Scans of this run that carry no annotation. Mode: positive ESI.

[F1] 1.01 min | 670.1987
big peaks, over 33%: 466.111 / 468.106
mid-size peaks, 8 to 33%: 172.116 / 467.115 / 670.199 / 116.053 / 128.143 / 469.108
small peaks, up to 8%: 281.042 / 470.104 / 218.986 / 263.030 / 236.997 / 251.011

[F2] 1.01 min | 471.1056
big peaks, over 33%: 471.105 / 172.115
mid-size peaks, 8 to 33%: 116.052 / 469.330 / 469.372 / 295.050
small peaks, up to 8%: 177.067 / 217.061 / 286.030 / 117.055 / 467.805 / 128.142 / 363.105 / 173.116 / 468.543

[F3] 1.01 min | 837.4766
big peaks, over 33%: 837.476 / 583.252
mid-size peaks, 8 to 33%: 270.986 / 581.234 / 329.029 / 833.459 / 584.252 / 313.272 / 301.210 / 311.260 / 314.271 / 299.188 / 123.117
small peaks, up to 8%: 585.262 / 835.451 / 832.459 / 595.242 / 540.298

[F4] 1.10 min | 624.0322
big peaks, over 33%: 622.029
mid-size peaks, 8 to 33%: 540.006 / 475.993
small peaks, up to 8%: 477.989 / 393.970 / 351.958 / 558.015 / 413.975 / 331.953 / 455.989

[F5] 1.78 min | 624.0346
big peaks, over 33%: 622.028
mid-size peaks, 8 to 33%: 540.005 / 393.971
small peaks, up to 8%: 475.992 / 477.988 / 351.959 / 413.976 / 415.971 / 558.016 / 455.987

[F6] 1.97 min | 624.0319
big peaks, over 33%: 622.028
mid-size peaks, 8 to 33%: 540.008
small peaks, up to 8%: 477.986 / 475.994 / 558.014 / 393.969 / 413.976 / 415.973 / 331.954

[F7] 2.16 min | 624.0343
big peaks, over 33%: 622.029
mid-size peaks, 8 to 33%: 540.005
small peaks, up to 8%: 477.988 / 475.994 / 413.976 / 455.990

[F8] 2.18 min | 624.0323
big peaks, over 33%: 622.029
mid-size peaks, 8 to 33%: 540.004 / 393.970
small peaks, up to 8%: 477.990 / 331.953 / 475.990 / 558.016

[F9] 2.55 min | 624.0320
big peaks, over 33%: 622.029
mid-size peaks, 8 to 33%: 540.004
small peaks, up to 8%: 477.989 / 393.969 / 331.954 / 413.976

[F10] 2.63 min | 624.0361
big peaks, over 33%: 622.029
mid-size peaks, 8 to 33%: 540.005
small peaks, up to 8%: 393.967 / 477.989 / 331.952 / 475.993 / 455.986 / 351.960

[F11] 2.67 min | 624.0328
big peaks, over 33%: 622.029
mid-size peaks, 8 to 33%: 540.006
small peaks, up to 8%: 477.988 / 455.985 / 393.968

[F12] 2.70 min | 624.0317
big peaks, over 33%: 622.028
mid-size peaks, 8 to 33%: 540.006
small peaks, up to 8%: 477.990 / 475.992 / 393.972 / 558.016 / 455.987 / 331.952

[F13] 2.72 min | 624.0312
big peaks, over 33%: 622.029
mid-size peaks, 8 to 33%: 540.006
small peaks, up to 8%: 477.991 / 393.970 / 475.994 / 331.953 / 558.015 / 455.987

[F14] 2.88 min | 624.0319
big peaks, over 33%: 622.029
mid-size peaks, 8 to 33%: 540.005
small peaks, up to 8%: 477.991 / 393.969 / 558.014 / 289.944 / 455.986 / 475.989

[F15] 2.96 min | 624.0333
big peaks, over 33%: 622.028
mid-size peaks, 8 to 33%: 540.006

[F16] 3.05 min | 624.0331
big peaks, over 33%: 622.028
mid-size peaks, 8 to 33%: 540.005
small peaks, up to 8%: 393.969 / 475.992 / 413.977 / 558.013 / 477.986 / 331.956

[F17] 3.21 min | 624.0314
big peaks, over 33%: 622.029
mid-size peaks, 8 to 33%: 540.007
small peaks, up to 8%: 477.989 / 415.972 / 624.033 / 393.968 / 455.984

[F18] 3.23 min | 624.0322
big peaks, over 33%: 622.030
mid-size peaks, 8 to 33%: 540.008 / 475.989
small peaks, up to 8%: 455.986 / 558.016 / 477.990 / 393.968 / 415.969

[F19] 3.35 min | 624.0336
big peaks, over 33%: 622.029
mid-size peaks, 8 to 33%: 540.005
small peaks, up to 8%: 393.969 / 477.987 / 331.954 / 475.992 / 558.015 / 413.976

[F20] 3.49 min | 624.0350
big peaks, over 33%: 622.028
mid-size peaks, 8 to 33%: 540.005
small peaks, up to 8%: 477.988

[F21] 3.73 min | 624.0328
big peaks, over 33%: 622.029
mid-size peaks, 8 to 33%: 540.005
small peaks, up to 8%: 393.968 / 477.989 / 413.976 / 351.964 / 475.992 / 455.985

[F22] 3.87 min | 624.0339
big peaks, over 33%: 622.028
mid-size peaks, 8 to 33%: 540.006
small peaks, up to 8%: 393.970 / 477.989 / 475.994 / 455.987 / 558.015 / 331.952

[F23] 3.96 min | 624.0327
big peaks, over 33%: 622.029
mid-size peaks, 8 to 33%: 540.006
small peaks, up to 8%: 475.994 / 558.016

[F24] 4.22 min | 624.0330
big peaks, over 33%: 622.029
mid-size peaks, 8 to 33%: 540.006
small peaks, up to 8%: 455.988 / 477.990 / 393.971 / 558.015 / 413.976

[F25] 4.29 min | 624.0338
big peaks, over 33%: 622.028
mid-size peaks, 8 to 33%: 540.003
small peaks, up to 8%: 393.971 / 475.992 / 477.989 / 455.988

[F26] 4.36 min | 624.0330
big peaks, over 33%: 622.029
mid-size peaks, 8 to 33%: 540.007 / 477.990
small peaks, up to 8%: 415.971 / 289.943 / 455.983 / 475.993 / 413.979 / 393.969 / 331.953

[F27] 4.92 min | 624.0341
big peaks, over 33%: 622.029
mid-size peaks, 8 to 33%: 540.005
small peaks, up to 8%: 477.987 / 393.967 / 455.990 / 624.027

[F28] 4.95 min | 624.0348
big peaks, over 33%: 622.029
mid-size peaks, 8 to 33%: 540.004
small peaks, up to 8%: 477.990 / 558.013 / 331.955 / 455.988 / 393.968 / 475.994

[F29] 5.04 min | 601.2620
big peaks, over 33%: 601.260
mid-size peaks, 8 to 33%: 270.987 / 198.961

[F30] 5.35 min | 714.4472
big peaks, over 33%: 714.449
small peaks, up to 8%: 710.489 / 184.070

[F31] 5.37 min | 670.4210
big peaks, over 33%: 670.421
mid-size peaks, 8 to 33%: 557.299
small peaks, up to 8%: 667.464 / 435.212

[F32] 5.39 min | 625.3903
big peaks, over 33%: 622.027 / 625.392 / 623.029
mid-size peaks, 8 to 33%: 540.001 / 393.967 / 477.988 / 622.118 / 287.949
small peaks, up to 8%: 541.010 / 373.967 / 413.974 / 455.988 / 331.948 / 391.973 / 415.968 / 411.982 / 475.996 / 290.008

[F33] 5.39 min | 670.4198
big peaks, over 33%: 670.420
mid-size peaks, 8 to 33%: 243.121

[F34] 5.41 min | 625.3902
big peaks, over 33%: 625.392 / 622.027
mid-size peaks, 8 to 33%: 623.034
small peaks, up to 8%: 477.987 / 540.003 / 393.970 / 541.005 / 329.963 / 558.015 / 475.991 / 285.955 / 331.953 / 455.985 / 622.444 / 395.962 / 248.911 / 415.978 / 623.245

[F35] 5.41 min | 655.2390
big peaks, over 33%: 655.240
mid-size peaks, 8 to 33%: 553.204 / 569.234 / 554.207 / 539.228 / 523.190 / 568.237 / 534.224 / 540.239 / 524.198
small peaks, up to 8%: 595.219 / 509.212 / 519.197 / 550.213 / 525.212 / 551.232 / 541.232 / 582.229

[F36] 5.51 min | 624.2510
big peaks, over 33%: 622.028
mid-size peaks, 8 to 33%: 540.004 / 331.954
small peaks, up to 8%: 393.972 / 563.230 / 415.972 / 624.251 / 558.023 / 475.991 / 477.991 / 413.975

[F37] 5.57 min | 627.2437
big peaks, over 33%: 627.242
mid-size peaks, 8 to 33%: 549.214 / 609.239 / 577.210 / 550.209 / 494.193 / 625.379 / 533.210 / 595.206 / 503.208
small peaks, up to 8%: 507.213 / 495.200 / 568.226 / 522.198 / 539.221 / 478.190 / 537.203 / 518.185

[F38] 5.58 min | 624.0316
big peaks, over 33%: 622.029
mid-size peaks, 8 to 33%: 540.004
small peaks, up to 8%: 475.992 / 393.969 / 558.015 / 477.988 / 455.987 / 351.958 / 413.974

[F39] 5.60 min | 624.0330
big peaks, over 33%: 622.029
mid-size peaks, 8 to 33%: 540.005 / 477.989
small peaks, up to 8%: 475.993 / 393.970 / 558.013 / 624.032

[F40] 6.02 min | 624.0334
big peaks, over 33%: 622.029
mid-size peaks, 8 to 33%: 540.005
small peaks, up to 8%: 477.986 / 393.970 / 475.989 / 413.975 / 455.987 / 269.934

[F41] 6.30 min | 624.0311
big peaks, over 33%: 622.029
mid-size peaks, 8 to 33%: 540.005
small peaks, up to 8%: 393.968 / 624.029 / 477.985 / 475.990 / 415.975 / 331.954 / 351.956

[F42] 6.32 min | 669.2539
big peaks, over 33%: 669.254 / 582.246
mid-size peaks, 8 to 33%: 567.225 / 553.245 / 554.247 / 583.252 / 568.226 / 511.224 / 667.236 / 535.211 / 645.190
small peaks, up to 8%: 564.231 / 503.165 / 551.168 / 533.171 / 644.210 / 550.189 / 549.158

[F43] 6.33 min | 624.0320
big peaks, over 33%: 622.029
mid-size peaks, 8 to 33%: 540.005
small peaks, up to 8%: 393.968 / 475.992 / 477.987 / 558.019 / 287.947 / 331.951

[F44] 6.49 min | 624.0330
big peaks, over 33%: 622.028
mid-size peaks, 8 to 33%: 540.006 / 477.988
small peaks, up to 8%: 558.017 / 393.968 / 475.993 / 289.945

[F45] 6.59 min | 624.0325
big peaks, over 33%: 622.029
mid-size peaks, 8 to 33%: 540.005 / 475.992
small peaks, up to 8%: 393.971 / 558.017 / 413.975 / 477.989 / 415.965 / 455.991 / 331.950 / 291.941

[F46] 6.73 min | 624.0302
big peaks, over 33%: 622.028
mid-size peaks, 8 to 33%: 540.008 / 477.986
small peaks, up to 8%: 475.994 / 393.969 / 413.976 / 289.939 / 558.014

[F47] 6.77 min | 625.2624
big peaks, over 33%: 622.028 / 623.032
mid-size peaks, 8 to 33%: 625.255 / 540.002 / 477.985
small peaks, up to 8%: 558.034 / 289.951 / 478.985 / 331.953 / 415.967 / 604.441 / 475.995 / 351.961 / 290.919 / 413.980 / 540.070 / 311.941 / 607.244

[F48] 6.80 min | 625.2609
big peaks, over 33%: 622.030 / 623.028
mid-size peaks, 8 to 33%: 540.008 / 393.966 / 625.269
small peaks, up to 8%: 245.937 / 455.988 / 541.001 / 246.917 / 477.006 / 331.952 / 333.950 / 415.975 / 352.938 / 559.019 / 274.933 / 329.969 / 353.957

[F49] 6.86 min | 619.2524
big peaks, over 33%: 540.006 / 393.969 / 619.255 / 477.988 / 289.944 / 558.015 / 331.951 / 475.991
mid-size peaks, 8 to 33%: 415.970 / 413.978 / 125.991 / 246.920 / 455.991 / 291.942 / 274.936 / 391.977 / 269.938 / 351.958

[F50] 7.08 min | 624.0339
big peaks, over 33%: 622.029
mid-size peaks, 8 to 33%: 540.004
small peaks, up to 8%: 477.988 / 455.986 / 393.968 / 475.994 / 413.974 / 558.017

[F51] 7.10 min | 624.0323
big peaks, over 33%: 622.029
mid-size peaks, 8 to 33%: 540.005 / 477.986 / 393.971 / 415.970
small peaks, up to 8%: 475.996 / 331.952 / 558.018 / 287.949 / 455.985 / 289.945 / 413.978

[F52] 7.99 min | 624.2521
big peaks, over 33%: 622.029 / 624.250 / 536.241
mid-size peaks, 8 to 33%: 491.210 / 537.248 / 492.213 / 477.227 / 478.231 / 540.006
small peaks, up to 8%: 502.237 / 413.976 / 519.235 / 475.991 / 393.973 / 558.014 / 477.988 / 521.216 / 331.951

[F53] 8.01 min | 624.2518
big peaks, over 33%: 622.029 / 624.252 / 536.242
mid-size peaks, 8 to 33%: 491.205 / 477.226 / 492.213 / 537.246 / 540.006 / 393.970 / 331.953 / 563.231
small peaks, up to 8%: 478.232 / 477.984 / 501.227 / 564.225 / 290.923 / 245.937 / 493.210

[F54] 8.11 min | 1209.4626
big peaks, over 33%: 605.236 / 606.240
mid-size peaks, 8 to 33%: 607.247 / 603.221 / 604.226 / 608.257 / 529.223
small peaks, up to 8%: 609.260 / 607.312 / 610.283

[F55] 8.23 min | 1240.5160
big peaks, over 33%: 631.251 / 632.255
mid-size peaks, 8 to 33%: 555.234 / 609.272 / 633.266 / 1240.516 / 537.223
small peaks, up to 8%: 556.237 / 613.238 / 581.209 / 587.264 / 614.247 / 538.232 / 635.262 / 634.265

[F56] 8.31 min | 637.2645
big peaks, over 33%: 637.264 / 536.242 / 491.207
mid-size peaks, 8 to 33%: 537.238 / 492.210 / 501.226 / 538.250 / 478.239 / 519.239
small peaks, up to 8%: 563.229 / 502.234 / 474.236 / 524.235 / 520.240 / 479.228 / 521.215 / 477.225 / 549.208

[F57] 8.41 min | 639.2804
big peaks, over 33%: 639.281
mid-size peaks, 8 to 33%: 565.243 / 538.259 / 539.259 / 521.255 / 451.214 / 566.249 / 493.257 / 466.236 / 492.211
small peaks, up to 8%: 524.229 / 503.241 / 537.243 / 509.214 / 492.247 / 465.232 / 504.251 / 421.236

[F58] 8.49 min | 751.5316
big peaks, over 33%: 722.517 / 751.526 / 498.296 / 456.373

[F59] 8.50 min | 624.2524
big peaks, over 33%: 622.028 / 536.241 / 624.251 / 491.208 / 501.226 / 519.239
mid-size peaks, 8 to 33%: 537.243 / 502.232 / 605.236 / 477.228 / 520.241 / 503.210 / 492.249 / 540.003 / 492.213 / 493.252 / 577.245 / 464.220

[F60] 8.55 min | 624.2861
big peaks, over 33%: 622.030
mid-size peaks, 8 to 33%: 624.286 / 559.234 / 549.250 / 531.239 / 519.236 / 560.235
small peaks, up to 8%: 536.243 / 521.250 / 591.258 / 485.230 / 550.258 / 477.988 / 540.005 / 515.243 / 476.217 / 558.019 / 491.209

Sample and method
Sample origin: Cyanobacteria
Acquired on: maXis
Study: Cyanobacteria Plate 32 33 34
Repository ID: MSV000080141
